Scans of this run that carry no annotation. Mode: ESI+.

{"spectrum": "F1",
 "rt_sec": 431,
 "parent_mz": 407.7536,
 "mass": [96.0802, 124.9983, 131.0009, 157.0135, 158.9806, 163.0153, 166.9997, 183.0428, 184.0729, 185.0101, 187.0011, 189.0070, 205.0196, 215.0215, 227.0346, 237.0373, 262.2509, 264.2670, 333.1537, 334.1712, 335.1677, 351.1699],
 "abundance": [8, 17, 8, 9, 7, 22, 7, 9, 100, 10, 7, 12, 8, 10, 7, 7, 14, 25, 7, 11, 13, 8]}

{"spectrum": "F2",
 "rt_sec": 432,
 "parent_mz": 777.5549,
 "mass": [86.0963, 109.0999, 146.9817, 184.0739, 239.2333, 385.2750, 441.2384, 443.2612, 465.2506, 466.2403, 478.3304, 479.3361, 502.3333, 503.3344, 575.4218, 575.5065, 576.4622, 576.5055, 597.4870, 598.4902, 721.4839, 722.4764],
 "abundance": [5, 6, 100, 73, 4, 5, 5, 4, 5, 4, 16, 8, 26, 8, 4, 56, 4, 11, 96, 19, 88, 14]}

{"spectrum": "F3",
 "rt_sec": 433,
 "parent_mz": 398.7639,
 "mass": [86.0949, 110.9722, 124.9987, 136.9990, 163.0159, 166.0602, 184.0738, 198.9632, 216.9780, 240.0992, 264.2627, 295.1905, 313.2029, 319.1949, 320.1998, 331.2169, 332.2224, 337.2071, 338.2106, 339.2169, 355.2179, 360.2200],
 "abundance": [9, 3, 12, 3, 27, 5, 20, 3, 7, 3, 4, 4, 7, 48, 7, 15, 4, 100, 24, 4, 7, 3]}

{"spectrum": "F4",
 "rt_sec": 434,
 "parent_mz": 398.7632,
 "mass": [86.0956, 104.1076, 115.9654, 124.9987, 136.9978, 163.0136, 181.0180, 184.0724, 216.9762, 262.2577, 263.2512, 264.2699, 313.2037, 319.1930, 320.1989, 331.2175, 332.2204, 337.2051, 338.2092, 355.2113, 356.2209, 361.2224],
 "abundance": [6, 3, 4, 9, 3, 31, 3, 23, 5, 3, 3, 3, 12, 38, 13, 9, 4, 100, 18, 4, 3, 3]}

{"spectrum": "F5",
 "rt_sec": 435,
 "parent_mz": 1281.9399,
 "mass": [104.1059, 124.9982, 184.0724, 185.0762, 506.3601, 524.3676, 525.3728, 526.3746, 538.3871, 758.5643, 759.5684, 760.5715, 1281.9337],
 "abundance": [5, 1, 100, 5, 2, 39, 10, 2, 1, 33, 16, 3, 13]}

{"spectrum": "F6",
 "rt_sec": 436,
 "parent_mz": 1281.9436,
 "mass": [104.1055, 184.0730, 185.0760, 198.0899, 506.3601, 524.3730, 525.3763, 526.3793, 538.3946, 758.5745, 759.5760, 760.5797, 1281.9462],
 "abundance": [4, 100, 6, 1, 2, 44, 11, 2, 1, 37, 15, 4, 10]}

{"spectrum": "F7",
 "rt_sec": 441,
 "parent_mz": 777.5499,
 "mass": [86.0968, 109.1005, 146.9824, 177.1174, 184.0752, 185.0791, 239.2416, 299.0665, 465.2438, 478.3327, 479.3411, 502.2581, 502.3395, 503.3370, 575.5085, 576.5184, 597.4922, 598.5001, 719.4729, 721.4869, 722.5020, 737.4865],
 "abundance": [6, 3, 100, 3, 74, 5, 5, 5, 7, 18, 5, 5, 24, 8, 43, 18, 70, 16, 3, 60, 11, 4]}

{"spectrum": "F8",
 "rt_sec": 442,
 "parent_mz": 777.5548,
 "mass": [124.9965, 133.0841, 146.9815, 184.0727, 185.0786, 186.0777, 239.2369, 386.2794, 441.2353, 443.2538, 465.2444, 478.3323, 479.3412, 502.3321, 503.3346, 575.5092, 576.5103, 597.4233, 597.4894, 598.4952, 721.4794, 722.4866],
 "abundance": [3, 5, 100, 73, 5, 3, 6, 4, 5, 5, 4, 12, 3, 23, 3, 38, 10, 7, 90, 10, 51, 14]}

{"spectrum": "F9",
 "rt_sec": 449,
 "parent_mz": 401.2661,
 "mass": [124.9972, 163.0150, 169.0201, 181.0254, 184.0717, 216.9784, 258.0432, 264.2682, 313.2055, 319.1949, 320.2013, 321.1989, 331.2123, 331.9542, 337.1612, 337.2066, 338.2056, 339.2117, 340.1998, 341.2009, 355.2191, 399.3073],
 "abundance": [7, 18, 5, 5, 56, 7, 5, 5, 14, 36, 10, 5, 23, 5, 5, 100, 26, 5, 5, 4, 6, 20]}

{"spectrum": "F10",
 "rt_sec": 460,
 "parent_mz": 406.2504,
 "mass": [124.9980, 131.0013, 142.9984, 157.0170, 163.0133, 169.0114, 174.9900, 179.0361, 181.0244, 183.0296, 184.0730, 185.0137, 186.9961, 189.0075, 190.0083, 199.0238, 201.0035, 211.0215, 262.2544, 264.2712, 334.1688, 335.1653],
 "abundance": [15, 7, 5, 7, 15, 6, 11, 5, 10, 9, 100, 7, 6, 17, 6, 5, 5, 5, 12, 22, 22, 12]}

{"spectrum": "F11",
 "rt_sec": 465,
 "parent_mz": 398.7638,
 "mass": [86.0971, 124.9977, 153.0568, 163.0138, 180.9502, 181.0226, 181.0457, 184.0438, 184.0735, 262.2523, 264.2683, 265.2748, 313.2129, 314.2048, 319.1977, 321.1994, 331.2134, 335.2024, 337.2039, 338.2080, 339.2093, 341.1964],
 "abundance": [10, 19, 8, 17, 6, 9, 19, 9, 49, 6, 10, 8, 8, 6, 51, 8, 20, 9, 100, 20, 6, 6]}

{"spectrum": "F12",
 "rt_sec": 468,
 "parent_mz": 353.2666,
 "mass": [82.0646, 86.0958, 87.0908, 95.0857, 124.9982, 131.0006, 149.0100, 167.0218, 184.0202, 184.0719, 185.0295, 185.0757, 205.0180, 264.2688, 265.2698, 295.1936, 313.2025, 331.2142, 332.2116, 353.2672],
 "abundance": [5, 8, 6, 6, 21, 17, 9, 7, 8, 100, 6, 14, 6, 56, 12, 14, 10, 18, 15, 37]}

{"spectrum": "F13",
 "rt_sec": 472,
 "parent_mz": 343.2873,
 "mass": [80.0598, 81.0515, 82.0646, 86.0952, 95.0848, 124.9948, 166.0628, 184.0400, 184.0733, 185.0720, 213.0911, 264.2679, 265.2722],
 "abundance": [3, 4, 6, 3, 4, 14, 3, 4, 100, 7, 3, 51, 15]}

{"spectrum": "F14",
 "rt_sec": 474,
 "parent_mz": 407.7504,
 "mass": [86.0954, 124.9998, 130.9980, 159.0030, 162.1414, 163.0156, 167.0455, 171.0320, 181.0211, 184.0728, 187.0056, 189.0053, 191.0024, 205.0192, 211.0529, 227.0425, 263.2562, 264.2683, 265.2805, 283.9987, 334.1754, 337.2048],
 "abundance": [14, 10, 8, 6, 7, 16, 8, 7, 11, 100, 8, 8, 8, 8, 6, 7, 6, 16, 9, 7, 7, 13]}

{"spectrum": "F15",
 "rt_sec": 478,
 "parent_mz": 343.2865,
 "mass": [86.0946, 107.0818, 124.9990, 126.0065, 184.0356, 184.0735, 185.0799, 256.2647, 264.2675, 265.2722],
 "abundance": [7, 3, 26, 4, 5, 100, 10, 4, 54, 11]}

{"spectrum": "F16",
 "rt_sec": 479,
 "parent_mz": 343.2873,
 "mass": [86.0949, 104.1084, 124.9997, 159.0079, 184.0726, 185.0732, 256.2617, 264.2702, 265.2733, 266.2716, 323.1268, 341.3963],
 "abundance": [7, 5, 17, 2, 100, 5, 3, 56, 11, 2, 2, 2]}

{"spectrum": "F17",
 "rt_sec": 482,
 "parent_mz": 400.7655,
 "mass": [86.0947, 102.0906, 123.0799, 124.9995, 143.0047, 151.0755, 163.0167, 169.0877, 184.0302, 184.0729, 185.0745, 197.0813, 240.0539, 256.0027, 258.0093, 259.9970, 264.2684, 272.9908, 273.9987, 319.1948, 337.2048, 338.2087],
 "abundance": [5, 3, 6, 14, 4, 4, 7, 9, 5, 100, 6, 5, 3, 8, 4, 3, 6, 5, 5, 9, 20, 6]}

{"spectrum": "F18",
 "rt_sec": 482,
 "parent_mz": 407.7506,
 "mass": [86.0955, 124.9991, 130.9996, 140.9835, 145.0074, 157.0132, 163.0185, 170.9905, 174.9848, 184.0726, 185.0732, 189.0052, 199.0258, 203.0207, 225.0447, 253.0687, 258.0004, 262.2549, 264.2682, 265.2716, 334.1726, 335.1703],
 "abundance": [8, 22, 10, 6, 5, 11, 18, 4, 5, 100, 5, 16, 5, 5, 4, 5, 5, 12, 17, 7, 11, 10]}

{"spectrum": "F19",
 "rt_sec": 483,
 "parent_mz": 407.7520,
 "mass": [86.0969, 124.9990, 130.9986, 142.9832, 142.9993, 149.0090, 157.0145, 163.0147, 169.0192, 174.9916, 181.0242, 184.0727, 184.9823, 185.0090, 187.0047, 189.0025, 262.2555, 264.2697, 265.2731, 334.1702, 335.1664, 337.1686],
 "abundance": [6, 22, 6, 5, 5, 5, 8, 20, 4, 8, 4, 100, 5, 6, 7, 15, 16, 25, 5, 13, 9, 5]}

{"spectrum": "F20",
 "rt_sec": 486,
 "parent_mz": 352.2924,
 "mass": [86.0950, 87.0989, 97.0833, 98.9831, 124.9985, 135.1147, 184.0381, 184.0735, 185.0776, 256.2623, 264.2691, 265.2699, 266.2776],
 "abundance": [2, 1, 1, 2, 18, 1, 2, 100, 6, 3, 52, 10, 2]}

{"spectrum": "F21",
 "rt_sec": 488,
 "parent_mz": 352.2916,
 "mass": [86.0953, 95.0843, 98.9850, 107.0873, 124.9993, 166.0628, 184.0741, 185.0783, 236.2387, 256.2636, 264.2696, 265.2737, 266.2743],
 "abundance": [6, 2, 3, 1, 20, 2, 100, 7, 2, 4, 56, 13, 1]}

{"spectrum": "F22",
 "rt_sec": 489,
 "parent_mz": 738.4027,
 "mass": [132.0445, 160.0434, 173.0728, 178.0833, 184.0735, 185.0785, 200.0363, 201.0649, 206.0838, 223.1066, 249.0902, 259.0735, 260.0772, 287.0869, 289.1039, 313.2729, 314.2770, 333.0912, 334.0959, 355.0724, 561.3564, 738.4066],
 "abundance": [15, 42, 7, 6, 64, 9, 7, 32, 14, 8, 6, 35, 7, 10, 9, 100, 21, 80, 15, 7, 7, 7]}

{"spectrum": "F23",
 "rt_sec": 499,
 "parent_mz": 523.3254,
 "mass": [104.1050, 184.0734, 185.0818, 243.0746, 393.1917, 467.2601, 468.2659, 521.3099, 523.3268],
 "abundance": [1, 11, 1, 1, 1, 6, 2, 2, 100]}

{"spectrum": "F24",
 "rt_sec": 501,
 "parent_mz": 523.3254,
 "mass": [124.9865, 165.0936, 184.0728, 185.0715, 207.0754, 256.0230, 272.9891, 274.0556, 296.1711, 309.0697, 310.2802, 343.2658, 441.7798, 465.2486, 467.1636, 467.2633, 468.2797, 521.3076, 521.3838, 523.3248],
 "abundance": [1, 2, 27, 2, 1, 1, 1, 1, 1, 1, 1, 2, 1, 5, 1, 8, 2, 24, 1, 100]}

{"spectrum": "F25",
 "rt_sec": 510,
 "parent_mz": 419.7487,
 "mass": [86.0955, 124.9981, 140.9856, 155.0121, 157.0143, 163.0150, 167.0008, 168.9948, 170.9942, 174.9893, 176.9853, 181.0246, 184.0731, 185.0105, 189.0063, 191.0374, 199.0040, 199.0285, 203.0219, 209.0078, 211.0245, 229.0340],
 "abundance": [18, 23, 23, 12, 15, 49, 15, 13, 17, 19, 10, 14, 100, 20, 18, 9, 12, 16, 10, 12, 12, 9]}

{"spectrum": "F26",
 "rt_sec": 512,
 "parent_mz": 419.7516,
 "mass": [86.0942, 124.9988, 130.9995, 140.9858, 142.9792, 154.9967, 163.0141, 166.9985, 170.9925, 174.9880, 181.0081, 181.0266, 184.0731, 185.0061, 189.0043, 191.0018, 201.0054, 203.0181, 211.0215, 223.0295, 229.0398, 358.1702],
 "abundance": [15, 34, 12, 22, 13, 11, 74, 30, 11, 10, 12, 22, 100, 15, 26, 21, 10, 11, 14, 16, 14, 10]}

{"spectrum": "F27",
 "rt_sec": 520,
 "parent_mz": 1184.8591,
 "mass": [86.0960, 125.0038, 146.9824, 184.0739, 185.0783, 198.0840, 526.3279, 599.5001, 621.4869, 622.4801, 623.5071, 745.4877, 746.4858, 780.5444, 782.4630, 782.5707, 783.5833, 784.5989, 804.5526, 805.5488, 806.5519, 807.5739],
 "abundance": [3, 2, 7, 100, 7, 3, 2, 1, 9, 3, 3, 8, 5, 2, 2, 21, 7, 2, 23, 14, 4, 2]}

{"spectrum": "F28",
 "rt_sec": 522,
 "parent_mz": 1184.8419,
 "mass": [86.0952, 124.9983, 146.9814, 184.0733, 185.0752, 478.3383, 489.2295, 621.4899, 622.4913, 745.4841, 746.4944, 747.4901, 780.5479, 781.5728, 782.5735, 783.5733, 784.5726, 796.5936, 804.5579, 805.5669, 806.5685, 807.5575],
 "abundance": [2, 1, 5, 100, 6, 1, 1, 10, 4, 8, 5, 1, 2, 1, 18, 8, 4, 1, 23, 9, 5, 2]}

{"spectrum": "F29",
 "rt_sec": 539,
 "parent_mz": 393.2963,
 "mass": [121.0322, 124.9963, 149.0223, 150.0250, 173.9886, 181.0547, 184.0737, 185.0724, 236.2358, 264.2657, 265.2625, 393.2905],
 "abundance": [4, 6, 100, 10, 2, 4, 34, 5, 4, 14, 3, 4]}

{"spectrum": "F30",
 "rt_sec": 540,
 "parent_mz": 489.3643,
 "mass": [91.0565, 95.0877, 172.0099, 184.0784, 237.0823, 305.1310, 306.1373, 361.1827, 362.1897, 489.3640],
 "abundance": [5, 7, 5, 7, 22, 7, 6, 8, 6, 100]}

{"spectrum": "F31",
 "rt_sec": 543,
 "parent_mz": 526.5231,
 "mass": [88.0748, 95.0808, 102.0924, 143.0796, 145.0998, 184.0793, 239.1042, 270.2073, 270.2777, 271.2811, 272.2892, 283.2629, 284.2682, 285.2765, 288.2867, 289.2993, 523.2952, 523.3892, 526.5204],
 "abundance": [5, 3, 5, 4, 3, 4, 3, 3, 79, 22, 4, 100, 23, 5, 13, 4, 3, 6, 45]}

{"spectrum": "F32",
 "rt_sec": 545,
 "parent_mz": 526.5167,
 "mass": [109.1005, 184.0731, 193.0879, 244.2580, 270.2788, 271.2480, 271.2844, 283.2626, 284.2655, 285.2633, 524.3661, 526.5232],
 "abundance": [4, 10, 5, 5, 86, 4, 24, 100, 20, 6, 4, 46]}

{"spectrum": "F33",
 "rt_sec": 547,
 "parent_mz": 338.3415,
 "mass": [93.0685, 95.0838, 97.0637, 97.0993, 100.0758, 107.0843, 109.1002, 111.0790, 111.1155, 114.0906, 121.1013, 125.0942, 128.1056, 135.1163, 149.1320, 153.1279, 163.1520, 184.0741, 296.3333, 303.3036, 321.3191, 338.3425],
 "abundance": [68, 78, 57, 69, 82, 96, 73, 63, 36, 93, 96, 55, 35, 100, 75, 30, 32, 33, 44, 47, 39, 83]}

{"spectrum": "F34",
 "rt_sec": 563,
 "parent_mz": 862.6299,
 "mass": [89.0603, 104.1051, 133.0891, 146.9821, 147.0468, 184.0728, 191.0770, 195.0536, 239.2367, 252.2659, 256.2625, 264.2697, 265.2691, 282.2805, 502.4564, 502.5026, 503.5061, 520.5087, 521.5159, 522.5218, 601.5200, 844.6030],
 "abundance": [3, 3, 5, 3, 7, 55, 2, 3, 3, 7, 4, 100, 23, 19, 3, 7, 4, 37, 11, 3, 3, 5]}

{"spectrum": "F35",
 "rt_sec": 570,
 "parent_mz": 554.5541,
 "mass": [102.0905, 116.1100, 270.2786, 271.2839, 272.2839, 282.2760, 283.2608, 284.2664, 285.2575, 298.3117, 299.3169, 311.2952, 312.3014, 313.2944, 316.3132, 551.6204, 551.6601, 554.5510],
 "abundance": [6, 4, 97, 20, 5, 4, 45, 6, 4, 34, 13, 93, 14, 8, 5, 4, 7, 100]}

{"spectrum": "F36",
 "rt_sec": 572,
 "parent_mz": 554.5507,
 "mass": [88.0622, 106.0863, 250.1142, 270.2794, 271.2784, 282.2784, 283.2620, 284.2581, 288.2893, 298.3119, 299.3257, 311.2923, 312.2923, 344.3113, 552.6385, 554.5499],
 "abundance": [5, 6, 5, 58, 22, 11, 20, 5, 6, 37, 14, 97, 29, 5, 5, 100]}

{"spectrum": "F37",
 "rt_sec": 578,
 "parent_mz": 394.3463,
 "mass": [134.0965, 135.0989, 149.0223, 184.0775, 264.2666, 322.2518, 323.2578, 340.3413, 394.3497],
 "abundance": [23, 2, 1, 5, 3, 2, 5, 1, 100]}

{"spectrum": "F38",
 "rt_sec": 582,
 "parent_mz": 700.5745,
 "mass": [91.0555, 109.1010, 124.9996, 133.0889, 135.1115, 184.0722, 185.0754, 221.1401, 236.2328, 252.2697, 253.2718, 256.2719, 264.2231, 264.2689, 265.2704, 282.2801, 339.2838, 491.4987, 502.5092, 520.5092, 521.5051, 683.5535],
 "abundance": [1, 1, 4, 2, 2, 100, 1, 1, 2, 8, 3, 2, 3, 55, 12, 8, 2, 2, 2, 6, 2, 4]}

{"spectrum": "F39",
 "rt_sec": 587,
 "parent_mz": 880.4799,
 "mass": [89.0587, 104.1050, 133.0847, 147.0458, 147.0995, 161.1171, 184.0697, 185.0769, 189.0921, 239.2309, 248.9413, 283.0287, 303.9904, 305.9803, 306.9797, 307.9791, 360.0252, 415.0357, 481.2842, 575.5129, 878.7134, 880.4701],
 "abundance": [2, 9, 3, 3, 3, 2, 59, 9, 3, 3, 2, 3, 8, 100, 9, 5, 4, 3, 2, 3, 2, 19]}

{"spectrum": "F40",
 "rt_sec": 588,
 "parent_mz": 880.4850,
 "mass": [89.0480, 133.0850, 134.0889, 147.0472, 184.0714, 185.0745, 191.1434, 244.1141, 283.9907, 287.0014, 303.9880, 305.9817, 306.9535, 306.9830, 307.9895, 611.4807, 876.6605, 878.6953, 880.4839],
 "abundance": [2, 7, 3, 12, 62, 3, 3, 2, 2, 2, 8, 100, 3, 12, 5, 2, 3, 4, 17]}

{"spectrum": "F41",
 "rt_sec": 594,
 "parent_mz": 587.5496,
 "mass": [558.0394, 587.5502],
 "abundance": [6, 100]}

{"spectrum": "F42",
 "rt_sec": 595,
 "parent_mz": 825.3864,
 "mass": [89.0452, 124.9983, 133.0845, 145.0689, 147.0503, 148.0476, 161.1251, 177.0389, 177.1088, 184.0729, 185.0720, 188.0987, 189.0892, 191.0762, 195.0456, 295.0814, 299.0607, 370.0699, 393.2070, 569.3094, 613.3502, 825.3771],
 "abundance": [3, 4, 6, 7, 19, 5, 3, 3, 6, 100, 5, 3, 5, 8, 3, 3, 3, 3, 3, 3, 4, 10]}

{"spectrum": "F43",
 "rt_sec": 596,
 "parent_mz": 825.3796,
 "mass": [89.0635, 124.9972, 133.0817, 145.0663, 147.0458, 147.1015, 175.0945, 177.1135, 184.0715, 189.0933, 191.0715, 195.0871, 225.0351, 239.0921, 243.1202, 299.0619, 305.9901, 355.0669, 375.2000, 393.2171, 701.3950, 825.3784],
 "abundance": [4, 4, 12, 12, 29, 4, 5, 11, 100, 7, 8, 3, 4, 9, 5, 9, 4, 6, 4, 4, 4, 13]}

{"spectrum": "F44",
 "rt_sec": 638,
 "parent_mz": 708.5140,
 "mass": [184.0710, 220.0346, 279.1559, 439.1994, 495.2027, 495.2679, 496.2765, 551.3298, 552.3358, 553.3389, 607.3926, 608.3892, 609.3958, 663.4573, 664.4568],
 "abundance": [9, 5, 5, 26, 5, 65, 27, 100, 32, 5, 68, 28, 6, 43, 20]}

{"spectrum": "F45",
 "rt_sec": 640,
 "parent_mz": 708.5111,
 "mass": [184.0739, 383.1467, 439.2068, 440.2167, 495.1072, 495.1844, 495.2642, 496.2715, 497.2665, 551.3303, 552.2532, 552.3358, 553.3383, 607.3906, 608.3986, 609.3957, 639.4958, 640.5048, 663.4518, 664.4526, 665.4668, 705.5041],
 "abundance": [4, 3, 14, 5, 2, 5, 85, 27, 3, 100, 3, 31, 6, 70, 28, 4, 7, 8, 45, 27, 4, 2]}

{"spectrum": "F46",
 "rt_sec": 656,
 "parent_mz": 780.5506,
 "mass": [91.0569, 96.0924, 123.1149, 146.9813, 184.0719, 465.2439, 524.3325, 575.5064, 576.4976, 597.3672, 597.4871, 598.4940, 599.5095, 721.4829, 722.4821, 723.4904, 780.5585],
 "abundance": [4, 4, 4, 100, 58, 7, 4, 30, 18, 4, 50, 25, 9, 49, 20, 7, 51]}

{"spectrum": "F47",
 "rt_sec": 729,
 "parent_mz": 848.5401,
 "mass": [86.0983, 146.9805, 147.9802, 164.9951, 184.0712, 185.0662, 239.2395, 575.5069, 576.5046, 597.4022, 597.4875, 598.4882, 599.4940, 721.4760, 722.4869, 723.4836, 779.5200, 780.5505, 781.5483, 782.5463, 787.5668, 788.5530],
 "abundance": [5, 72, 4, 5, 75, 5, 4, 21, 10, 6, 55, 31, 5, 62, 28, 5, 4, 100, 51, 13, 5, 4]}

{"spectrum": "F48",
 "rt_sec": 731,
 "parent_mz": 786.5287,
 "mass": [86.0942, 124.9992, 184.0724, 185.0751, 363.9844, 365.9809, 419.2573, 443.2546, 478.3287, 479.3329, 496.2344, 498.2249, 502.3289, 503.3323, 504.3372, 520.2339, 558.2484, 575.5048, 576.5059, 784.5836],
 "abundance": [1, 2, 100, 6, 2, 1, 1, 2, 15, 4, 4, 2, 24, 7, 1, 2, 1, 5, 2, 2]}

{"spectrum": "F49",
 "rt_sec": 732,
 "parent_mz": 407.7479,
 "mass": [86.0954, 124.9984, 130.9986, 140.9829, 142.9986, 157.0139, 163.0139, 166.9989, 170.9934, 174.9888, 176.9846, 181.0244, 184.0719, 185.0099, 189.0045, 191.0002, 199.0241, 203.0182, 225.0403, 333.1500, 334.1673, 335.1646],
 "abundance": [24, 49, 16, 14, 15, 17, 100, 14, 21, 35, 14, 22, 96, 28, 53, 22, 14, 17, 17, 21, 13, 42]}

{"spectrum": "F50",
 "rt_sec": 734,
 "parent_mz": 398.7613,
 "mass": [86.0946, 115.9616, 124.9985, 133.9727, 163.0149, 166.0610, 181.0259, 184.0719, 198.9665, 216.9767, 295.1940, 313.2024, 319.1939, 320.1961, 331.2147, 332.2181, 337.2035, 338.2061, 339.2112, 341.1933, 355.2172, 360.2215],
 "abundance": [4, 4, 9, 3, 21, 2, 6, 15, 2, 5, 3, 9, 41, 8, 12, 3, 100, 20, 4, 2, 6, 2]}

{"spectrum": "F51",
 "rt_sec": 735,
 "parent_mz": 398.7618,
 "mass": [86.0957, 115.9603, 124.9984, 133.9681, 136.9984, 163.0141, 166.0588, 181.0253, 184.0715, 198.9668, 216.9771, 295.1919, 313.2037, 319.1933, 320.1974, 331.2146, 332.2171, 337.2036, 338.2064, 339.2090, 355.2159, 360.2184],
 "abundance": [6, 3, 12, 2, 2, 19, 2, 5, 10, 2, 5, 3, 9, 41, 7, 11, 3, 100, 18, 3, 5, 3]}

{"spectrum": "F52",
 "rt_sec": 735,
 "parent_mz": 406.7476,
 "mass": [86.0939, 124.9978, 140.9825, 163.0140, 174.9867, 178.9780, 181.0248, 184.0714, 185.0082, 189.0036, 214.9430, 241.0556, 255.0674, 256.0013, 283.1098, 331.1361, 333.1501, 334.1570, 335.1653, 336.1701, 351.1613, 353.1777],
 "abundance": [9, 23, 6, 72, 7, 8, 12, 39, 9, 13, 6, 6, 13, 12, 7, 17, 49, 11, 100, 15, 12, 6]}

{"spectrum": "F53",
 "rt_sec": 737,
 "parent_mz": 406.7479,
 "mass": [86.0954, 124.9986, 163.0148, 178.9817, 181.0248, 184.0718, 185.0102, 189.0024, 213.0363, 214.9393, 255.0668, 256.0021, 283.1158, 329.1209, 331.1393, 333.1510, 334.1591, 335.1654, 336.1692, 347.1890, 351.1602, 353.1791],
 "abundance": [15, 37, 67, 8, 14, 38, 9, 9, 7, 9, 17, 12, 7, 8, 19, 64, 18, 100, 22, 7, 20, 9]}

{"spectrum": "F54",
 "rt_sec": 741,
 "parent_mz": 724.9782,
 "mass": [560.9916, 562.0017, 582.0181, 583.0231, 602.0339, 603.0010, 637.9435, 639.9523, 661.9495, 663.9478, 681.9617, 683.9510, 684.9540, 685.9476, 701.7858, 701.9631, 702.9617, 703.9595, 704.9732, 711.9613, 713.9577, 724.9797],
 "abundance": [3, 3, 11, 3, 5, 2, 3, 2, 3, 3, 12, 25, 4, 8, 3, 100, 16, 39, 6, 17, 10, 5]}

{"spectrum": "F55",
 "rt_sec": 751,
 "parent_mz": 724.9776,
 "mass": [582.0251, 599.9289, 602.0233, 622.0272, 637.9518, 640.9578, 663.9490, 681.9545, 683.8171, 683.9498, 684.9423, 684.9807, 685.9531, 701.9633, 702.9594, 703.9595, 704.9556, 704.9890, 711.9640, 712.9512, 713.9556, 724.9734],
 "abundance": [15, 3, 8, 5, 9, 3, 4, 18, 3, 35, 3, 3, 9, 100, 12, 42, 4, 5, 29, 6, 10, 4]}

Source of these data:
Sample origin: Homo sapiens
Mass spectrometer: maXis
Material: plasma
Study: S aureus infection biomarkers
MassIVE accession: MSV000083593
